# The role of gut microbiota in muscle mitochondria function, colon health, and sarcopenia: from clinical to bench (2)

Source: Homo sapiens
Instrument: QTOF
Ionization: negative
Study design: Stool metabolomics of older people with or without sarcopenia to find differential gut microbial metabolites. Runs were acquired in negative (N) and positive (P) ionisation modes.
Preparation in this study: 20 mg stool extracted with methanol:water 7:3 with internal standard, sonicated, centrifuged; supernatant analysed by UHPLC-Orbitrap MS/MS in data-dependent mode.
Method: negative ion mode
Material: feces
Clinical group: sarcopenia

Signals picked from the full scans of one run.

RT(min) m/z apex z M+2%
0.75 120.064 7.8e3 1 -
0.75 79.958 5.6e3 - -
0.75 215.033 4.2e3 - -
0.75 110.900 2.9e3 - -
0.75 227.023 2.9e3 - -
0.75 118.051 2.8e3 1 -
0.75 377.085 2.8e3 - -
0.75 239.077 2.0e3 - -
0.75 131.083 1.4e3 - -
0.76 139.008 1.3e4 - -
0.76 132.947 3.1e3 - -
0.77 184.002 3.1e3 - -
0.78 156.991 3.1e4 - -
0.78 141.017 1.1e4 - -
0.78 158.989 1.6e3 - -
0.78 281.978 1.5e3 - -
0.78 186.017 1.5e3 - -
0.80 181.072 2.5e3 - -
0.80 343.124 2.3e3 - -
0.80 393.079 1.5e3 - -
0.80 295.104 9.2e4 1 -
0.80 127.040 1.4e4 - -
0.80 152.083 1.3e4 - -
0.80 85.030 1.1e4 1 -
0.80 89.025 1.0e4 - -
0.80 341.109 9.2e3 1 -
0.80 110.073 6.1e3 - -
0.80 179.056 6.1e3 1 -
0.80 114.056 5.0e3 - -
0.80 101.025 5.0e3 - -
0.80 187.061 4.4e3 - -
0.80 113.025 3.9e3 - -
0.80 355.124 3.9e3 1 -
0.80 145.052 3.8e3 - -
0.80 102.056 3.4e3 - -
0.80 71.015 3.1e3 - -
0.80 217.072 2.5e3 - -
0.80 158.082 2.4e3 - -
0.80 119.035 2.0e3 - -
0.80 131.035 2.0e3 - -
0.80 99.045 1.9e3 - -
0.80 169.051 1.5e3 - -
0.80 235.082 1.4e3 - -
0.81 139.051 2.5e4 1 -
0.81 149.046 1.2e4 1 6
0.81 95.062 4.7e3 - -
0.81 435.161 4.6e3 - -
0.81 325.113 2.6e3 - -
0.81 401.129 1.9e3 - -
0.81 416.174 1.8e3 - -
0.81 251.077 1.4e3 - -
0.82 202.072 1.4e5 1 -
0.82 498.182 4.1e4 1 5
0.82 409.096 5.6e3 1 -
0.82 544.187 5.3e3 - -
0.82 163.061 4.6e3 - -
0.82 132.031 4.2e3 - -
0.82 420.117 3.6e3 - -
0.82 442.155 3.1e3 - -
0.82 155.035 2.7e3 - -
0.82 528.191 2.7e3 - -
0.82 383.118 2.7e3 1 -
0.82 290.088 2.5e3 - -
0.82 445.154 2.3e3 - -
0.82 173.045 2.1e3 - -
0.82 456.171 2.0e3 - -
0.82 166.018 1.9e3 - -
0.82 466.123 1.8e3 - -
0.82 469.154 1.6e3 - -
0.82 470.152 1.4e3 - -
0.83 323.098 1.7e4 1 -
0.83 526.177 1.1e4 1 -
0.83 193.035 9.0e3 1 7
0.83 424.145 2.1e3 - -
0.83 385.134 1.8e3 - -
0.83 480.172 1.7e3 - -
0.83 448.112 1.6e3 - -
0.83 437.091 1.5e3 - -
0.84 174.041 1.1e4 - -
0.84 116.072 1.1e4 1 -
0.84 221.067 4.7e3 1 -
0.84 175.025 4.2e3 - -
0.84 377.085 3.9e3 1 39
0.84 443.140 3.5e3 - -
0.84 73.030 2.6e3 - -
0.84 177.040 2.5e3 - -
0.84 471.135 2.4e3 1 -
0.84 363.102 2.4e3 - -
0.84 260.078 1.9e3 - -
0.84 493.131 1.7e3 1 43
0.84 172.062 1.5e3 - -
0.85 331.080 4.1e4 1 28
0.85 359.075 2.5e4 1 26
0.85 139.007 2.3e4 1 4
0.85 313.069 1.3e4 1 27
0.85 175.062 4.7e3 - -
0.85 257.044 4.0e3 - -
0.85 277.092 3.8e3 1 -
0.85 87.009 3.5e3 - -
0.85 435.119 3.4e3 1 25
0.85 128.072 3.0e3 - -
0.85 337.113 2.9e3 - -
0.85 130.051 2.9e3 - -
0.85 133.015 2.6e3 - -
0.85 191.056 2.2e3 - -
0.85 115.004 2.2e3 - -
0.85 103.040 2.1e3 - -
0.85 463.112 1.9e3 - -
0.85 237.061 1.8e3 - -
0.85 184.073 1.7e3 - -
0.85 243.017 1.6e3 - -
0.85 263.077 1.6e3 - -
0.85 351.056 1.5e3 - -
0.85 259.041 1.4e3 - -
0.85 339.093 1.4e3 - -
0.85 161.045 6.0e3 1 -
0.85 341.064 5.8e3 1 -
0.85 193.072 5.7e3 - -
0.85 147.030 4.9e3 - -
0.85 305.087 4.8e3 1 -
0.85 204.087 4.5e3 - -
0.85 160.062 3.3e3 - -
0.85 227.023 2.7e3 - -
0.85 128.036 2.6e3 - -
0.85 80.965 1.5e3 - -
0.86 358.099 1.2e4 - -
0.86 386.093 6.6e3 1 -
0.86 61.989 3.6e3 - -
0.86 340.088 2.5e3 - -
0.86 368.083 2.1e3 - -
0.86 189.040 1.4e3 - -
0.87 391.085 2.4e3 1 -
0.87 188.056 2.0e3 - -
0.88 180.067 1.6e3 - -
0.88 111.020 1.5e3 - -
0.89 217.003 3.5e3 - -
0.89 201.025 1.4e3 - -
0.90 180.034 1.8e3 - -
0.90 151.026 1.7e3 - -
0.92 146.966 2.0e3 - -
0.93 122.025 1.5e3 - -
0.95 78.959 4.9e3 - -
0.98 130.088 3.2e3 - -
0.99 189.957 1.7e3 - -
1.00 139.051 5.8e3 1 -
1.00 95.062 2.1e3 - -
1.00 249.978 1.8e3 - -
1.00 152.083 1.7e3 - -
1.02 159.066 3.4e4 1 -
1.08 219.847 2.2e3 - -
1.08 221.845 1.4e3 - -
1.09 141.868 2.3e3 - -
1.10 197.808 1.2e4 - -
1.10 195.811 1.0e4 - -
1.10 160.842 8.2e3 - -
1.10 162.839 7.0e3 - -
1.10 199.805 5.2e3 - -
1.10 164.837 1.9e3 - -
1.10 125.874 1.7e3 - -
1.10 143.865 1.4e3 - -
1.12 96.961 1.1e5 - -
1.12 368.083 1.3e4 1 -
1.12 61.989 9.2e3 - -
1.12 340.088 6.8e3 1 -
1.12 305.087 6.0e3 1 -
1.12 341.064 5.5e3 1 31
1.12 122.025 5.2e3 - -
1.12 78.035 4.9e3 - -
1.12 313.069 4.5e3 1 37
1.12 386.093 4.2e3 1 -
1.12 204.087 3.1e3 - -
1.12 148.043 2.7e3 - -
1.12 98.957 2.6e3 - -
1.12 323.098 2.5e3 - -
1.12 370.098 2.4e3 - -
1.12 277.092 2.4e3 1 -
1.12 111.021 2.4e3 - -
1.12 160.063 1.9e3 - -
1.12 342.103 1.9e3 - -
1.12 189.041 1.6e3 - -
1.13 180.067 1.4e4 1 -
1.13 135.031 8.7e3 - -
1.13 188.056 6.5e3 1 -
1.13 161.045 2.7e3 - -
1.13 134.047 2.6e3 - -
1.13 130.051 1.9e3 - -
1.13 315.083 1.6e3 - -
1.14 151.026 1.9e4 1 -
1.14 108.020 1.5e3 - -
1.14 248.023 4.9e3 - -
1.14 160.044 2.9e3 - -
1.14 243.062 2.1e3 - -
1.14 279.038 1.9e3 - -
1.14 306.058 1.8e3 - -
1.18 168.047 4.9e3 1 -
1.18 283.930 3.8e3 1 61
1.18 321.904 2.7e3 - -
1.18 319.907 2.6e3 - -
1.18 301.973 1.9e3 - -
1.18 372.050 1.7e3 - -
1.18 245.114 1.4e3 - -
1.19 159.067 3.2e5 1 1
1.19 113.061 4.2e3 - -
1.19 83.050 1.7e3 - -
1.19 175.025 4.1e4 1 -
1.19 157.014 1.6e4 1 -
1.19 87.046 3.9e3 - -
1.19 131.035 3.2e3 - -
1.20 130.088 3.8e4 1 -
1.24 121.045 5.3e4 1 1
1.24 77.055 9.4e3 1 -
1.24 102.028 3.8e3 - -
1.25 117.020 1.0e4 1 -
1.25 245.909 4.3e3 - -
1.25 281.886 3.5e3 1 108
1.25 247.906 2.7e3 - -
1.25 241.884 1.7e3 - -
1.25 99.009 1.5e3 - -
1.25 127.871 1.4e3 - -
1.26 125.874 2.0e3 - -
1.26 277.860 1.6e3 - -
1.28 176.035 2.1e3 - -
1.28 161.045 2.0e3 - -
1.37 83.051 1.5e3 - -
1.38 269.915 1.6e3 - -
1.44 103.040 2.6e3 - -
1.46 115.040 1.8e3 - -
1.47 202.072 2.0e3 - -
1.48 159.066 1.4e4 1 -
1.49 196.048 1.4e3 - -
1.50 289.093 3.1e3 1 -
1.51 325.069 1.7e3 - -
1.54 253.861 1.4e3 - -
1.55 215.887 2.3e3 - -
1.55 217.884 1.5e3 - -
1.55 251.863 1.4e3 - -
1.59 181.037 3.6e3 - -
1.59 277.086 2.3e3 - -
1.60 197.032 2.0e3 - -
1.72 87.046 2.1e3 - -
1.73 131.035 3.1e3 - -
1.74 117.056 2.1e3 - -
1.74 289.093 1.4e3 - -
1.81 164.072 5.9e4 1 1
1.81 147.045 2.7e3 - -
1.86 165.042 4.0e3 1 -
1.87 249.978 2.0e3 - -
1.89 141.868 4.0e3 - -
1.90 259.130 1.5e3 - -
1.95 283.039 3.3e3 1 -
1.96 189.957 1.6e3 - -
2.03 131.035 2.6e3 - -
2.03 87.045 1.5e3 - -
2.04 259.129 1.9e3 - -
2.05 218.103 6.1e3 1 -
2.06 143.865 2.8e3 - -
2.18 229.155 2.0e3 - -
2.27 472.158 1.7e3 1 -
2.27 161.082 4.9e3 1 -
2.32 184.062 2.6e3 - -
2.32 195.053 2.1e4 1 -
2.32 211.047 3.3e3 - -
2.36 208.114 5.6e3 1 -
2.37 129.056 1.3e4 1 -
2.37 293.114 1.5e3 - -
2.38 203.083 8.9e3 1 -
2.38 149.028 2.0e3 - -
2.39 117.055 2.5e3 - -
2.41 145.051 1.9e3 - -
2.43 198.033 4.0e3 1 35
2.46 259.129 1.5e3 - -
2.51 373.173 3.3e3 1 -
2.52 143.071 7.5e3 1 -
2.52 622.194 1.7e3 1 22
2.53 144.045 2.2e3 - -
2.55 123.045 1.4e4 1 -
2.55 121.029 5.4e3 1 -
2.55 291.899 2.0e3 - -
2.55 325.860 1.8e3 - -
2.55 230.996 1.7e3 - -
2.55 327.859 1.6e3 - -
2.55 141.056 1.6e3 - -
2.57 129.056 1.9e4 1 -
2.59 521.201 2.0e3 1 -
2.64 241.071 2.6e3 - -
2.67 267.090 1.5e3 - -
2.67 257.139 2.3e3 - -
2.68 272.060 2.4e3 - -
2.69 157.087 1.3e4 1 -
2.69 325.007 1.6e3 - -
2.70 458.261 2.1e3 1 -
2.72 295.129 8.8e3 1 -
2.72 712.361 1.6e3 1 -
2.75 178.054 9.2e3 1 3
2.79 161.082 2.2e3 - -
2.81 315.145 2.9e3 - -
2.83 486.256 3.0e3 1 -
2.86 138.056 1.9e3 - -
2.87 358.198 1.7e3 1 -
2.87 219.978 1.4e3 - -
2.90 504.177 1.4e3 1 -
2.91 221.849 2.8e3 - -
2.95 411.082 1.4e3 - -
2.96 206.046 6.4e4 1 1
2.96 162.056 1.1e4 1 -
2.96 160.041 8.6e3 1 -
2.96 366.887 2.5e3 - -
2.96 368.883 2.4e3 - -
2.96 251.030 1.8e3 - -
2.99 217.003 2.1e3 - -
3.03 343.923 2.6e3 - -
3.04 183.083 8.7e4 1 1
3.04 139.092 5.4e3 - -
3.04 245.013 3.3e3 1 -
3.04 345.920 2.3e3 1 35
3.04 182.076 1.9e3 - -
3.06 344.182 1.6e3 - -
3.06 363.119 1.8e3 1 -
3.06 980.013 1.6e3 - -
3.08 159.066 4.4e3 - -
3.08 229.098 3.0e3 1 -
3.09 87.045 7.5e3 - -
3.11 164.837 2.8e3 - -
3.11 151.040 1.2e5 1 -
3.11 107.051 3.2e4 1 -
3.11 311.881 1.7e4 1 95
3.11 160.842 1.1e4 - -
3.11 162.839 1.1e4 - -
3.11 121.029 6.6e3 - -
3.11 301.071 4.4e3 1 -
3.11 315.875 3.9e3 1 11
3.11 106.043 3.6e3 - -
3.11 325.069 3.5e3 1 -
3.11 427.951 2.1e3 1 66
3.11 105.035 1.8e3 - -
3.11 236.018 1.5e3 - -
3.11 208.998 1.5e3 - -
3.11 93.035 1.5e3 - -
3.12 131.071 2.2e3 - -
3.16 383.097 1.8e3 - -
3.17 143.071 4.2e3 - -
3.18 449.217 1.5e3 1 -
3.19 516.212 2.5e3 - -
3.23 245.012 2.2e3 - -
3.25 285.171 1.0e5 1 1
3.25 321.147 1.4e4 1 27
3.25 446.012 6.6e3 1 89
3.25 348.166 6.4e3 1 -
3.25 61.989 4.6e3 - -
3.25 410.035 3.5e3 1 57
3.25 571.348 2.0e3 1 -
3.25 450.006 1.7e3 - -
3.26 234.080 5.4e3 1 -
3.26 267.087 2.3e3 - -
3.32 385.059 1.8e3 - -
3.37 377.134 4.7e3 1 -
3.37 345.109 1.5e3 - -
3.38 257.129 1.4e3 - -
3.40 299.149 2.1e3 - -
3.42 372.213 1.7e3 1 -
3.43 131.071 2.6e3 - -
3.53 190.051 3.9e3 - -
3.53 146.062 1.7e3 - -
3.55 505.207 1.3e4 1 5
3.55 209.046 1.9e3 - -
3.56 225.113 5.1e3 1 -
3.58 321.146 1.4e3 - -
3.59 285.170 4.0e3 1 -
3.63 121.029 2.8e3 - -
3.65 598.355 1.8e3 1 -
3.67 165.056 2.0e5 1 -
3.67 325.897 7.6e3 1 86
3.67 321.145 4.1e3 1 -
3.67 145.087 3.5e3 - -
3.67 329.890 2.2e3 - -
3.67 210.041 2.2e3 - -
3.67 357.122 1.6e3 - -
3.67 329.102 1.5e3 1 -
3.68 119.053 1.9e3 - -
3.70 227.129 1.5e3 - -
3.75 468.245 2.2e3 1 -
3.77 173.082 7.8e3 1 -
3.81 221.845 3.5e3 - -
3.85 219.978 1.7e3 - -
3.87 217.003 2.6e3 - -
3.90 219.847 5.6e3 - -
3.90 217.108 2.0e3 - -
3.94 165.056 6.6e5 1 -
3.94 331.119 8.0e4 1 1
3.94 121.066 7.3e4 1 -
3.94 119.050 2.3e4 1 -
3.94 325.897 1.8e4 1 85
3.94 197.808 1.4e4 - -
3.94 195.811 1.2e4 - -
3.94 106.043 1.1e4 1 -
3.94 329.890 4.1e3 1 11
3.94 455.982 3.6e3 1 55
3.94 285.004 1.7e3 - -
3.94 187.037 1.5e3 - -
3.94 135.045 1.4e3 - -
